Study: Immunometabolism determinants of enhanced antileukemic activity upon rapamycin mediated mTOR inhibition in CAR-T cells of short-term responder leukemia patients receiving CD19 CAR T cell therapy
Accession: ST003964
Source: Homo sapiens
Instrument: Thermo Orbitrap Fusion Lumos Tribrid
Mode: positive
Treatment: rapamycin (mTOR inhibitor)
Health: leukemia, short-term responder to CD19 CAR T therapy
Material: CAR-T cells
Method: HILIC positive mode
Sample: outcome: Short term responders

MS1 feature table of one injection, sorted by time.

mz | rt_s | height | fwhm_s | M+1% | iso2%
75.0997 | 369 | 7.7e5 | 9 | - | -
97.0760 | 369 | 6.3e5 | 6 | - | -
674.5119 | 369 | 3.5e5 | 23 | 46 | -
96.0556 | 369 | 1.7e5 | 62 | - | -
733.5925 | 369 | 1.3e5 | 18 | - | -
392.2283 | 369 | 1.3e5 | 10 | - | -
772.5829 | 369 | 9.6e5 | 23 | 42 | -
78.5040 | 369 | 2.4e5 | 12 | - | -
681.4841 | 369 | 1.9e5 | 38 | - | -
336.2018 | 370 | 1.8e5 | 5 | - | -
84.0444 | 370 | 1.5e5 | 62 | - | -
153.0911 | 370 | 1.5e5 | 16 | - | -
354.3368 | 370 | 1.4e5 | 25 | - | -
631.5654 | 370 | 1.4e5 | 22 | - | -
496.4208 | 370 | 1.2e5 | 25 | - | -
74.0979 | 371 | 3.9e5 | 6 | - | -
629.5498 | 371 | 2.5e5 | 18 | 65 | -
121.9661 | 371 | 1.4e6 | 9 | - | -
144.9882 | 371 | 6.6e5 | 3 | - | -
74.0982 | 371 | 4.7e5 | 6 | - | -
144.9892 | 371 | 4.5e5 | 6 | - | -
102.1305 | 371 | 3.6e5 | 8 | - | -
105.0698 | 371 | 1.2e5 | 73 | - | -
336.3262 | 372 | 2.2e5 | 39 | - | -
738.5067 | 372 | 1.4e5 | 15 | - | -
678.5410 | 373 | 1.3e5 | 11 | - | -
256.1755 | 374 | 1.5e5 | 77 | - | -
676.5269 | 375 | 2.6e5 | 11 | 50 | -
693.5272 | 375 | 1.6e5 | 16 | - | -
157.1335 | 375 | 1.4e5 | 50 | - | -
270.2428 | 375 | 1.3e5 | 30 | - | -
139.1230 | 376 | 8.9e5 | 35 | 13 | -
90.0549 | 376 | 5.9e5 | 30 | - | -
115.0753 | 376 | 1.9e5 | 66 | - | -
512.4156 | 376 | 1.3e5 | 12 | - | -
373.0981 | 376 | 1.3e5 | 27 | - | -
692.5223 | 377 | 4.6e5 | 11 | - | -
118.0321 | 377 | 3.6e5 | 27 | - | -
75.0997 | 377 | 7.2e5 | 3 | - | -
312.3628 | 377 | 1.3e5 | 8 | - | -
